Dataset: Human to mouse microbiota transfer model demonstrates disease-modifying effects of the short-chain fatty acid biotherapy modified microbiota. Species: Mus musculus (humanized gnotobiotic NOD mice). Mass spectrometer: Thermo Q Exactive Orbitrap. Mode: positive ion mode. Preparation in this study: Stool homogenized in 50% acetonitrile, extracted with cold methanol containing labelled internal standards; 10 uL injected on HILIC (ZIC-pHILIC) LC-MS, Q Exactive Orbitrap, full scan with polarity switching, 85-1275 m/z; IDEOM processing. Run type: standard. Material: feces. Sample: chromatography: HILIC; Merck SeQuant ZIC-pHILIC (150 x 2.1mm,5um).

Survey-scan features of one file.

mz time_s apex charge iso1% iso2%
214.1806 239 1.1e6 - - -
217.1077 239 1.0e6 - - -
113.0599 239 7.7e5 - - -
226.1231 242 7.0e6 1 22 -
251.1857 242 2.2e6 1 11 -
200.1649 242 2.0e6 - - -
256.1336 242 1.8e6 1 24 -
163.1333 243 2.4e6 - - -
207.1757 243 1.4e6 - - -
207.1332 243 8.5e5 - - -
211.1445 243 8.2e5 - - -
207.1936 243 8.1e5 - - -
332.1395 245 3.1e6 1 22 -
347.1871 246 8.1e5 - - -
217.1342 247 2.4e6 - - -
302.1604 247 1.3e6 - - -
243.1228 247 1.1e6 - - -
216.1964 248 9.2e5 - - -
211.1332 249 7.6e5 - - -
159.0656 251 6.7e6 1 9 -
186.1493 252 1.2e6 - - -
171.1496 252 1.1e6 - - -
359.2854 252 8.0e5 - - -
886.5789 252 7.9e5 - - -
414.3006 253 7.4e6 1 23 -
226.1804 253 3.0e6 - - -
220.0974 253 1.1e6 - - -
244.1911 254 5.2e6 1 13 -
802.6193 254 1.7e6 - - -
865.6006 254 1.6e6 - - -
242.1176 254 1.5e6 - - -
1199.8692 254 9.8e5 - - -
563.4061 254 7.8e5 - - -
192.1025 254 7.5e5 - - -
467.3486 255 1.7e7 1 28 7
357.2790 255 1.5e7 - - -
785.5930 255 1.2e7 1 55 16
807.5752 255 8.3e6 - - -
224.1073 255 2.5e6 - - -
859.6402 255 2.4e6 1 48 -
290.1290 255 2.1e6 - - -
473.3071 255 2.1e6 - - -
183.1022 255 1.8e6 - - -
136.0760 255 1.2e6 - - -
218.1389 255 9.5e5 - - -
432.3113 255 1.0e7 1 30 -
494.2863 255 1.1e6 - - -
672.3905 255 1.0e6 1 44 -
488.2781 255 8.5e5 - - -
450.3220 256 2.4e7 1 30 -
864.5959 256 2.8e6 - - -
375.2896 256 2.2e6 1 35 -
255.0877 256 1.7e6 - - -
446.1473 256 1.4e6 - - -
410.3269 257 6.4e7 1 30 4
472.3040 257 7.0e6 - - -
223.0527 257 5.0e6 - - -
255.0375 257 2.7e6 - - -
249.0971 257 1.9e6 - - -
164.1076 257 1.8e6 - - -
266.1238 257 1.2e6 - - -
223.1622 257 1.1e6 - - -
166.1442 257 1.1e6 - - -
803.6226 257 8.8e5 - - -
415.2818 258 7.7e6 1 32 6
358.2824 258 4.5e6 - - -
808.5787 258 4.4e6 1 37 -
149.1176 258 4.2e6 - - -
647.3584 258 3.5e6 1 46 -
172.1335 258 1.8e6 - - -
223.0756 259 5.5e8 1 16 1
256.0689 259 5.1e7 1 12 -
704.3796 259 2.5e6 1 64 -
255.1010 259 1.2e6 - - -
255.0936 260 2.6e6 - - -
431.2565 261 1.4e6 - - -
255.0655 262 3.1e8 - - -
445.1442 262 4.7e6 - - -
499.2650 262 1.1e6 - - -
533.3263 262 1.0e6 - - -
214.0909 262 1.0e6 - - -
223.1117 263 4.8e6 - - -
223.0336 263 4.2e6 - - -
102.0915 263 9.4e5 - - -
437.2645 263 8.0e5 - - -
669.3401 264 1.2e6 - - -
138.0358 264 8.6e5 - - -
223.1182 265 2.0e6 - - -
138.0647 265 1.1e6 - - -
223.1645 265 1.0e6 - - -
255.0293 265 8.9e5 - - -
306.1242 265 8.2e5 - - -
138.0665 266 9.4e5 - - -
138.0552 267 1.1e8 1 8 -
193.1440 267 2.5e6 - - -
150.0916 267 1.6e6 - - -
343.2958 267 1.2e6 - - -
210.1704 267 8.5e5 - - -
388.2537 267 8.1e5 - - -
223.0459 269 1.7e6 - - -
223.0938 270 2.4e6 - - -
232.0969 270 9.7e5 - - -
223.0283 270 8.0e5 - - -
135.1018 272 1.5e6 - - -
255.0130 272 9.2e5 - - -
138.0735 272 8.8e5 - - -
223.1619 273 7.6e5 - - -
304.1449 274 3.8e6 1 24 -
344.2282 275 2.2e6 - - -
277.1189 275 1.9e6 - - -
128.1072 275 1.2e6 - - -
203.1186 276 2.4e6 - - -
222.9849 276 8.1e5 - - -
219.0633 277 1.2e6 - - -
155.1070 277 8.6e5 - - -
310.1554 278 7.9e5 - - -
185.1290 280 1.0e7 - - -
127.0868 281 1.7e6 - - -
300.2021 282 6.2e6 1 15 -
247.1449 284 1.5e6 - - -
186.1324 284 1.1e6 - - -
283.1759 285 2.1e6 1 13 -
141.0549 287 2.4e7 1 9 -
218.0770 289 2.3e6 - - -
223.1176 290 2.1e6 - - -
258.0689 290 1.0e6 - - -
196.0951 290 4.2e6 - - -
156.1022 290 1.4e6 - - -
252.1081 290 1.3e6 - - -
99.0804 290 1.3e6 - - -
347.2177 290 1.3e6 - - -
174.1129 291 1.0e8 1 9 1
235.0819 294 1.7e6 - - -
184.0610 294 1.1e6 - - -
191.0920 296 1.0e7 1 9 -
213.0740 296 3.2e6 1 12 -
208.1187 296 2.1e6 - - -
157.0498 296 9.6e5 - - -
168.9466 297 7.8e5 - - -
301.0709 299 1.1e6 - - -
128.9537 300 4.5e6 - - -
180.0661 301 8.8e5 - - -
185.0791 301 8.1e5 - - -
127.0756 302 3.3e6 1 13 -
239.1495 303 1.1e7 1 10 -
256.1759 303 7.5e6 1 11 -
302.1962 303 3.2e6 1 17 -
163.0967 303 1.9e6 - - -
180.1024 303 1.1e6 - - -
141.0914 303 1.0e6 - - -
185.1182 303 9.1e5 - - -
143.0343 303 8.5e5 - - -
214.0505 303 8.2e5 - - -
233.1289 304 1.5e7 1 18 1
159.0656 304 1.2e7 1 9 -
195.0883 304 8.9e6 1 8 -
176.0922 304 8.7e6 1 8 -
113.0599 304 4.4e6 - - -
599.4026 304 2.9e6 1 48 -
221.0662 304 2.2e6 - - -
121.0863 304 2.1e6 - - -
238.0927 304 1.7e6 - - -
243.0481 304 1.6e6 - - -
152.0710 304 1.5e6 - - -
204.0663 304 1.5e6 - - -
140.1073 304 1.4e6 - - -
167.1071 304 1.4e6 - - -
143.1069 304 1.2e6 - - -
169.0865 304 1.2e6 - - -
391.1129 304 1.2e6 1 25 -
217.1072 304 1.1e6 - - -
364.1757 304 9.2e5 - - -
189.1028 304 3.1e7 1 12 1
242.1392 304 4.6e6 1 11 -
225.1125 304 4.4e6 1 14 -
148.0760 304 2.7e6 - - -
206.1312 304 1.8e6 - - -
247.0947 304 1.5e6 - - -
193.0962 304 1.4e6 - - -
213.0993 304 1.4e6 - - -
120.0811 304 1.3e6 - - -
207.1020 304 1.3e6 - - -
263.1032 304 1.1e6 - - -
194.0816 304 1.1e6 - - -
225.1238 304 1.0e6 - - -
372.2494 304 7.7e5 - - -
195.1233 305 2.5e7 1 11 2
144.0811 305 1.4e7 1 13 -
212.1498 305 3.1e6 - - -
234.0775 305 2.1e6 - - -
166.0865 305 9.5e5 - - -
214.0916 305 8.1e5 - - -
88.0758 305 7.9e5 - - -
336.0983 306 7.9e5 - - -
147.0714 310 2.4e6 - - -
204.1508 310 1.1e6 - - -
147.1160 310 1.0e6 - - -
100.0758 310 9.6e5 - - -
162.0916 311 6.4e6 - - -
204.1451 311 1.8e6 - - -
